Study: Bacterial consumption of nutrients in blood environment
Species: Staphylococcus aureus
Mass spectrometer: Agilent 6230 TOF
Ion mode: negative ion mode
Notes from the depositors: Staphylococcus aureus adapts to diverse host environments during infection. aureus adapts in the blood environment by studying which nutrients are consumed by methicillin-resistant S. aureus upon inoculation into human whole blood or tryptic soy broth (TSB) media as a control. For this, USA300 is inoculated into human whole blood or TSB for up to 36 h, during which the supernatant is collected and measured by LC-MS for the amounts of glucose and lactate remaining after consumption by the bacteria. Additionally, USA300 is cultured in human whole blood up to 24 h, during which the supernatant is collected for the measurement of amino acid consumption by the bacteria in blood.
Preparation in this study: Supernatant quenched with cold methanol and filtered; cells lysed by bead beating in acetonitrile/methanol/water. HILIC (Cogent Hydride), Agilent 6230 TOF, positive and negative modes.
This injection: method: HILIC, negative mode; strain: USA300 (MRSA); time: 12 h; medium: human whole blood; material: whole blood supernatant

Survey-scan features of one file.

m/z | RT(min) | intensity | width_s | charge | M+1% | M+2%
105.960 | 5.49 | 6.2e3 | 55 | - | - | -
301.068 | 5.52 | 6.2e3 | 6 | - | - | -
568.360 | 5.54 | 1.4e4 | 14 | - | - | -
704.334 | 5.54 | 9.7e3 | 14 | 1 | 39 | -
840.310 | 5.54 | 8.0e3 | 14 | - | - | -
636.348 | 5.57 | 9.8e3 | 13 | 1 | 46 | -
772.323 | 5.57 | 8.1e3 | 14 | - | - | -
908.297 | 5.57 | 6.8e3 | 13 | 1 | 45 | -
340.235 | 5.57 | 6.3e3 | 45 | - | - | -
1044.272 | 5.57 | 6.2e3 | 14 | 1 | 64 | -
976.285 | 5.59 | 5.9e3 | 15 | - | - | -
657.387 | 5.62 | 8.9e3 | 105 | - | - | -
838.296 | 5.64 | 6.0e3 | 13 | - | - | -
634.332 | 5.65 | 6.3e3 | 15 | - | - | -
566.347 | 5.67 | 7.3e3 | 17 | 1 | 40 | -
181.976 | 5.70 | 1.3e4 | 56 | - | - | -
632.319 | 5.72 | 7.3e3 | 17 | 1 | 47 | -
564.329 | 5.74 | 1.1e4 | 11 | 1 | 40 | -
145.974 | 5.74 | 6.6e3 | 18 | - | - | -
88.003 | 5.74 | 6.0e3 | 43 | - | - | -
339.231 | 5.75 | 2.0e4 | 42 | - | - | -
146.972 | 5.75 | 1.5e4 | 27 | - | - | -
700.306 | 5.75 | 7.8e3 | 10 | 1 | 45 | -
215.020 | 5.75 | 6.6e3 | 40 | - | - | -
880.266 | 5.77 | 1.8e4 | 15 | 1 | 41 | -
1108.510 | 5.77 | 7.2e3 | 16 | 2 | 71 | -
1006.529 | 5.77 | 6.8e3 | 20 | 2 | 61 | -
676.304 | 5.79 | 2.6e4 | 16 | 1 | 35 | 13
1016.239 | 5.79 | 1.7e4 | 14 | 1 | 38 | -
1152.215 | 5.79 | 1.6e4 | 15 | 1 | 45 | -
136.984 | 5.79 | 9.7e3 | 23 | - | - | -
744.291 | 5.80 | 2.6e4 | 14 | 1 | 32 | -
812.278 | 5.80 | 2.2e4 | 15 | 1 | 37 | -
218.946 | 5.80 | 1.9e4 | 19 | - | - | -
948.253 | 5.80 | 1.8e4 | 15 | 1 | 41 | -
1084.227 | 5.80 | 1.5e4 | 16 | 1 | 43 | -
212.964 | 5.80 | 1.0e4 | 23 | - | - | -
126.987 | 5.80 | 9.0e3 | 41 | - | - | -
210.967 | 5.80 | 9.0e3 | 12 | - | - | -
1040.524 | 5.80 | 7.5e3 | 16 | 2 | 70 | -
1142.503 | 5.80 | 7.4e3 | 18 | - | - | -
1176.496 | 5.82 | 7.0e3 | 18 | - | - | -
1074.517 | 5.82 | 6.6e3 | 22 | 2 | 74 | -
145.975 | 5.82 | 6.4e3 | 19 | - | - | -
1021.640 | 5.84 | 9.8e3 | 11 | - | - | -
279.071 | 5.84 | 7.9e3 | 20 | - | - | -
362.940 | 5.84 | 5.9e3 | 98 | - | - | -
1022.436 | 5.97 | 6.9e3 | 7 | - | - | -
170.946 | 6.02 | 6.5e3 | 43 | - | - | -
929.837 | 6.04 | 1.1e4 | 107 | - | - | -
1099.305 | 6.04 | 9.4e3 | 99 | - | - | -
590.901 | 6.04 | 7.5e3 | 118 | - | - | -
691.882 | 6.04 | 5.9e3 | 50 | - | - | -
1167.292 | 6.05 | 9.1e3 | 55 | - | - | -
827.355 | 6.08 | 1.0e4 | 100 | - | - | -
779.861 | 6.08 | 8.9e3 | 97 | - | - | -
847.848 | 6.08 | 8.7e3 | 101 | - | - | -
949.828 | 6.08 | 8.5e3 | 96 | - | - | -
658.889 | 6.08 | 7.1e3 | 116 | - | - | -
1017.815 | 6.10 | 7.9e3 | 101 | - | - | -
1031.317 | 6.12 | 9.7e3 | 100 | - | - | -
711.873 | 6.12 | 7.3e3 | 99 | - | - | -
861.849 | 6.13 | 1.2e4 | 108 | - | - | -
198.013 | 6.13 | 6.1e3 | 31 | - | - | -
1066.920 | 6.15 | 7.3e3 | 52 | - | - | -
105.960 | 6.15 | 6.2e3 | 103 | - | - | -
657.887 | 6.17 | 1.8e4 | 119 | - | - | -
1175.783 | 6.17 | 6.9e3 | 60 | - | - | -
198.015 | 6.17 | 6.2e3 | 14 | - | - | -
713.472 | 6.20 | 3.1e4 | 18 | 1 | 43 | 41
740.491 | 6.20 | 1.1e4 | 17 | 1 | 44 | -
1133.295 | 6.20 | 9.6e3 | 94 | - | - | -
1093.789 | 6.20 | 9.4e3 | 70 | - | - | -
648.855 | 6.20 | 6.4e3 | 69 | - | - | -
1119.785 | 6.22 | 8.3e3 | 102 | - | - | -
1022.783 | 6.22 | 6.6e3 | 33 | - | - | -
895.844 | 6.22 | 6.0e3 | 51 | - | - | -
623.413 | 6.23 | 7.3e3 | 57 | - | - | -
1019.484 | 6.23 | 6.2e3 | 40 | - | - | -
1059.796 | 6.25 | 1.1e4 | 112 | 1 | 55 | -
759.369 | 6.25 | 1.0e4 | 105 | - | - | -
1153.790 | 6.25 | 7.2e3 | 95 | - | - | -
521.912 | 6.27 | 1.8e4 | 138 | - | - | -
250.963 | 6.27 | 6.6e3 | 106 | - | - | -
725.374 | 6.28 | 1.1e4 | 107 | - | - | -
821.839 | 6.30 | 1.0e4 | 65 | - | - | -
651.871 | 6.30 | 8.6e3 | 116 | - | - | -
643.888 | 6.30 | 6.2e3 | 43 | - | - | -
1025.802 | 6.32 | 1.1e4 | 110 | - | - | -
855.832 | 6.32 | 1.0e4 | 63 | 1 | 46 | -
983.821 | 6.32 | 8.5e3 | 93 | - | - | -
1038.003 | 6.32 | 7.7e3 | 46 | - | - | -
1099.803 | 6.32 | 5.8e3 | 29 | - | - | -
578.868 | 6.33 | 1.5e4 | 133 | - | - | -
793.361 | 6.33 | 1.1e4 | 102 | - | - | -
691.381 | 6.33 | 9.7e3 | 102 | - | - | -
1051.809 | 6.33 | 8.2e3 | 97 | - | - | -
646.855 | 6.35 | 1.5e4 | 166 | - | - | -
861.348 | 6.37 | 1.1e4 | 101 | - | - | -
745.866 | 6.38 | 7.9e3 | 103 | - | - | -
1094.790 | 6.38 | 6.2e3 | 68 | - | - | -
1065.920 | 6.40 | 1.8e4 | 76 | - | - | -
957.814 | 6.40 | 1.0e4 | 58 | - | - | -
1021.614 | 6.40 | 9.6e3 | 12 | - | - | -
716.842 | 6.40 | 5.9e3 | 79 | - | - | -
940.631 | 6.42 | 1.1e4 | 67 | 1 | 51 | -
719.858 | 6.42 | 1.1e4 | 61 | - | - | -
1161.783 | 6.42 | 9.1e3 | 111 | - | - | -
881.840 | 6.42 | 8.1e3 | 99 | - | - | -
677.879 | 6.42 | 7.3e3 | 59 | - | - | -
385.937 | 6.43 | 1.5e4 | 148 | - | - | -
1195.771 | 6.45 | 8.2e3 | 105 | - | - | -
1065.807 | 6.45 | 7.9e3 | 8 | - | - | -
814.472 | 6.47 | 1.5e4 | 73 | - | - | -
787.846 | 6.48 | 1.0e4 | 64 | - | - | -
889.826 | 6.48 | 1.0e4 | 108 | - | - | -
813.854 | 6.48 | 7.8e3 | 108 | - | - | -
1085.803 | 6.48 | 7.7e3 | 102 | - | - | -
617.876 | 6.48 | 7.0e3 | 74 | 1 | 55 | -
1127.783 | 6.50 | 8.7e3 | 104 | - | - | -
1187.784 | 6.50 | 7.6e3 | 101 | - | - | -
136.987 | 6.50 | 6.8e3 | 16 | - | - | -
753.852 | 6.53 | 9.3e3 | 114 | - | - | -
991.807 | 6.53 | 9.2e3 | 110 | 1 | 62 | -
522.914 | 6.53 | 7.5e3 | 75 | - | - | -
238.930 | 6.53 | 6.3e3 | 79 | - | - | -
1026.803 | 6.53 | 6.0e3 | 116 | - | - | -
923.820 | 6.55 | 9.6e3 | 112 | - | - | -
1174.780 | 6.57 | 1.1e4 | 65 | - | - | -
218.939 | 6.58 | 1.1e4 | 8 | - | - | -
685.864 | 6.58 | 8.7e3 | 116 | - | - | -
1073.301 | 6.58 | 6.1e3 | 25 | - | - | -
1106.792 | 6.60 | 1.2e4 | 113 | - | - | -
1038.804 | 6.60 | 1.2e4 | 113 | - | - | -
181.976 | 6.63 | 1.2e4 | 108 | - | - | -
1072.793 | 6.65 | 1.0e4 | 42 | - | - | -
1140.782 | 6.65 | 8.8e3 | 54 | - | - | -
1065.805 | 6.65 | 6.8e3 | 9 | 1 | 68 | -
869.341 | 6.65 | 6.1e3 | 61 | - | - | -
665.376 | 6.65 | 5.9e3 | 38 | - | - | -
746.485 | 6.68 | 2.1e4 | 219 | - | - | -
813.469 | 6.70 | 2.5e4 | 86 | - | - | -
630.882 | 6.70 | 1.8e4 | 83 | - | - | -
970.817 | 6.70 | 1.5e4 | 68 | 1 | 35 | -
1135.775 | 6.70 | 6.2e3 | 44 | - | - | -
801.352 | 6.70 | 6.2e3 | 46 | - | - | -
698.869 | 6.72 | 2.1e4 | 77 | 1 | 20 | -
834.844 | 6.72 | 1.8e4 | 75 | - | - | -
1004.807 | 6.72 | 1.3e4 | 25 | - | - | -
902.831 | 6.73 | 1.5e4 | 118 | - | - | -
936.819 | 6.73 | 1.2e4 | 37 | 1 | 31 | -
999.795 | 6.73 | 6.7e3 | 32 | 1 | 59 | -
699.367 | 6.73 | 6.1e3 | 23 | 2 | 70 | -
903.334 | 6.73 | 5.9e3 | 54 | - | - | -
766.856 | 6.75 | 2.0e4 | 75 | - | - | -
800.843 | 6.75 | 1.4e4 | 32 | 1 | 28 | -
868.831 | 6.75 | 1.2e4 | 30 | - | - | -
664.868 | 6.77 | 1.4e4 | 42 | - | - | -
562.896 | 6.77 | 6.7e3 | 60 | - | - | -
1067.785 | 6.77 | 6.4e3 | 54 | 1 | 64 | -
1101.778 | 6.77 | 6.3e3 | 35 | - | - | -
965.808 | 6.77 | 5.9e3 | 38 | - | - | -
1114.772 | 6.78 | 7.4e3 | 40 | - | - | -
1035.808 | 6.80 | 6.3e3 | 10 | - | - | -
1046.784 | 6.82 | 1.0e4 | 35 | - | - | -
596.878 | 6.82 | 7.2e3 | 50 | - | - | -
809.838 | 6.83 | 8.0e3 | 61 | - | - | -
1022.117 | 6.83 | 7.8e3 | 7 | - | - | -
362.940 | 6.85 | 6.0e3 | 127 | - | - | -
732.856 | 6.87 | 1.5e4 | 35 | - | - | -
910.811 | 6.87 | 1.1e4 | 38 | - | - | -
978.795 | 6.87 | 8.5e3 | 51 | 1 | 51 | -
1182.765 | 6.87 | 8.5e3 | 33 | 1 | 48 | -
1122.766 | 6.87 | 8.2e3 | 85 | - | - | -
693.853 | 6.87 | 6.4e3 | 45 | - | - | -
863.821 | 6.87 | 6.0e3 | 36 | - | - | -
1148.771 | 6.88 | 1.3e4 | 39 | - | - | -
1190.754 | 6.88 | 7.7e3 | 44 | - | - | -
876.820 | 6.90 | 2.5e4 | 46 | - | - | -
1012.795 | 6.92 | 1.7e4 | 37 | - | - | -
986.790 | 6.92 | 1.0e4 | 80 | - | - | -
741.851 | 6.92 | 9.2e3 | 66 | - | - | -
238.929 | 6.92 | 6.6e3 | 15 | - | - | -
1156.752 | 6.92 | 6.3e3 | 42 | - | - | -
944.807 | 6.93 | 2.1e4 | 41 | - | - | -
1080.783 | 6.93 | 1.2e4 | 42 | - | - | -
215.019 | 6.93 | 6.7e3 | 20 | - | - | -
842.821 | 6.95 | 1.2e4 | 37 | - | - | -
1088.768 | 6.95 | 7.5e3 | 50 | - | - | -
810.834 | 6.95 | 5.8e3 | 64 | - | - | -
537.889 | 6.97 | 7.3e3 | 64 | - | - | -
918.804 | 6.98 | 1.2e4 | 89 | - | - | -
1038.004 | 7.00 | 8.5e3 | 55 | - | - | -
774.834 | 7.02 | 1.1e4 | 47 | 1 | 39 | -
1096.756 | 7.02 | 1.0e4 | 47 | - | - | -
1020.777 | 7.02 | 7.0e3 | 49 | - | - | -
742.847 | 7.02 | 6.1e3 | 60 | - | - | -
1054.777 | 7.03 | 1.0e4 | 57 | - | - | -
850.817 | 7.07 | 1.2e4 | 96 | - | - | -
706.846 | 7.07 | 1.0e4 | 46 | - | - | -
